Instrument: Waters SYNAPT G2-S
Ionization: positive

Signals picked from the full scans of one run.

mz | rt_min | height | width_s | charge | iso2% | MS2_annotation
191.940 | 0.13 | 8.2e2 | 17 | - | - |
84.960 | 0.95 | 1.6e3 | 10 | - | - |
110.009 | 0.96 | 7.9e2 | 8 | - | - |
136.930 | 0.96 | 6.6e2 | 5 | - | - |
230.889 | 0.99 | 7.6e2 | 8 | - | - |
139.988 | 0.99 | 7.2e2 | 5 | - | - |
214.915 | 1.00 | 1.1e3 | 6 | - | - |
256.973 | 1.03 | 9.6e2 | 6 | - | - |
241.000 | 1.04 | 1.1e3 | 5 | - | - |
179.030 | 1.04 | 9.5e2 | 7 | - | - |
345.027 | 1.05 | 7.1e2 | 3 | - | - |
204.959 | 1.05 | 8.9e2 | 7 | - | - |
267.083 | 1.05 | 7.2e2 | 6 | - | - |
227.969 | 1.05 | 6.1e2 | 5 | - | - |
188.986 | 1.05 | 1.1e3 | 6 | - | - |
162.055 | 1.05 | 9.0e2 | 6 | - | - |
319.096 | 1.09 | 5.9e2 | 4 | - | - |
163.056 | 1.10 | 2.2e3 | 6 | - | - |
175.956 | 1.11 | 7.2e2 | 6 | - | - |
199.003 | 1.14 | 3.0e3 | 13 | - | - |
130.966 | 1.16 | 8.7e2 | 14 | - | - |
201.002 | 1.19 | 1.4e3 | 13 | - | - |
195.912 | 1.22 | 7.4e2 | 12 | - | - |
193.929 | 1.32 | 7.0e2 | 18 | - | - |
84.960 | 1.93 | 9.8e2 | 47 | - | - |
139.988 | 2.52 | 7.4e2 | 12 | - | - |
191.940 | 3.02 | 6.3e2 | 15 | - | - |
136.931 | 3.34 | 5.9e2 | 25 | - | - |
84.960 | 3.39 | 9.0e2 | 43 | - | - |
193.929 | 3.49 | 8.5e2 | 16 | - | - |
280.095 | 3.61 | 6.3e2 | 26 | - | - |
84.960 | 4.64 | 1.1e3 | 30 | - | - |
217.104 | 4.93 | 1.9e3 | 21 | - | - |
84.960 | 4.98 | 9.2e2 | 6 | - | - |
157.083 | 5.20 | 1.1e3 | 31 | - | - |
84.960 | 5.29 | 1.4e3 | 23 | - | - |
261.130 | 5.34 | 7.5e2 | 14 | - | - |
217.104 | 5.38 | 6.5e2 | 22 | - | - |
158.096 | 5.54 | 7.9e2 | 15 | - | - |
191.940 | 5.85 | 6.5e2 | 5 | - | - |
279.092 | 5.86 | 3.0e3 | 382 | - | - | C18H15OP [M+H]+
378.131 | 6.05 | 7.6e2 | 16 | 1 | - |
217.104 | 6.23 | 6.4e2 | 9 | - | - |
213.109 | 6.24 | 1.2e3 | 17 | - | - |
141.983 | 6.25 | 5.8e2 | 4 | - | - |
96.961 | 6.28 | 4.9e3 | 181 | 1 | - |
112.956 | 6.35 | 5.9e2 | 11 | - | - |
137.987 | 6.39 | 2.2e3 | 141 | - | - |
126.971 | 6.44 | 6.4e2 | 24 | - | - |
104.009 | 6.45 | 6.0e2 | 10 | - | - |
215.125 | 6.50 | 6.4e3 | 25 | - | - |
216.128 | 6.61 | 7.9e2 | 18 | - | - |
280.096 | 6.75 | 7.4e2 | 7 | - | - |
151.922 | 6.76 | 5.9e2 | 12 | - | - |
640.151 | 6.82 | 1.1e3 | 4 | - | - |
640.361 | 6.86 | 7.6e2 | 2 | - | - |
614.658 | 6.89 | 7.5e2 | 5 | - | - |
136.062 | 7.01 | 6.1e2 | 28 | - | - |
139.988 | 7.02 | 9.3e2 | 34 | - | - |
98.961 | 7.05 | 1.3e3 | 89 | - | - |
112.956 | 7.06 | 6.1e2 | 10 | - | - |
520.329 | 7.06 | 6.0e2 | 8 | - | - |
195.911 | 7.07 | 6.8e2 | 13 | - | - |
831.096 | 7.13 | 1.2e3 | 5 | - | - |
280.095 | 7.13 | 6.5e2 | 7 | - | - |
830.923 | 7.18 | 1.2e3 | 9 | - | - |
811.908 | 7.19 | 7.7e2 | 8 | 3 | - |
677.864 | 7.21 | 6.4e2 | 6 | - | - |
712.651 | 7.22 | 1.0e3 | 7 | - | - |
182.190 | 7.24 | 6.5e3 | 13 | - | - |
678.114 | 7.24 | 1.1e3 | 8 | - | - |
844.598 | 7.25 | 1.3e3 | 11 | - | - |
755.368 | 7.25 | 1.0e3 | 6 | - | - |
755.619 | 7.25 | 7.4e2 | 8 | - | - |
984.861 | 7.25 | 6.4e2 | 10 | - | - |
602.652 | 7.27 | 1.6e3 | 5 | - | - |
844.312 | 7.32 | 9.6e2 | 12 | - | - |
709.644 | 7.34 | 1.1e3 | 12 | - | - |
271.150 | 7.41 | 1.0e3 | 5 | - | - |
844.453 | 7.41 | 9.1e2 | 17 | - | - |
273.166 | 7.47 | 5.7e3 | 19 | - | - |
239.088 | 7.47 | 2.3e3 | 9 | - | - |
217.106 | 7.47 | 1.8e3 | 10 | - | - |
794.749 | 7.54 | 1.1e4 | 32 | - | - |
841.263 | 7.54 | 9.6e3 | 25 | - | - |
794.581 | 7.54 | 9.5e3 | 19 | 3 | - |
1021.319 | 7.54 | 8.6e3 | 30 | - | - |
752.974 | 7.54 | 7.1e3 | 21 | - | - |
1021.604 | 7.54 | 4.8e3 | 34 | - | - |
794.468 | 7.54 | 4.7e3 | 26 | 2 | - |
1021.243 | 7.54 | 4.5e3 | 19 | 2 | - |
1191.709 | 7.54 | 3.8e3 | 13 | - | - |
894.410 | 7.54 | 3.2e3 | 13 | - | - |
894.032 | 7.58 | 1.7e4 | 17 | - | - |
893.847 | 7.58 | 1.7e4 | 15 | 1 | - |
841.326 | 7.58 | 1.6e4 | 15 | - | - |
841.384 | 7.58 | 1.6e4 | 17 | - | - |
953.502 | 7.58 | 1.5e4 | 15 | - | - |
893.910 | 7.58 | 1.4e4 | 17 | - | - |
794.697 | 7.58 | 1.4e4 | 15 | - | - |
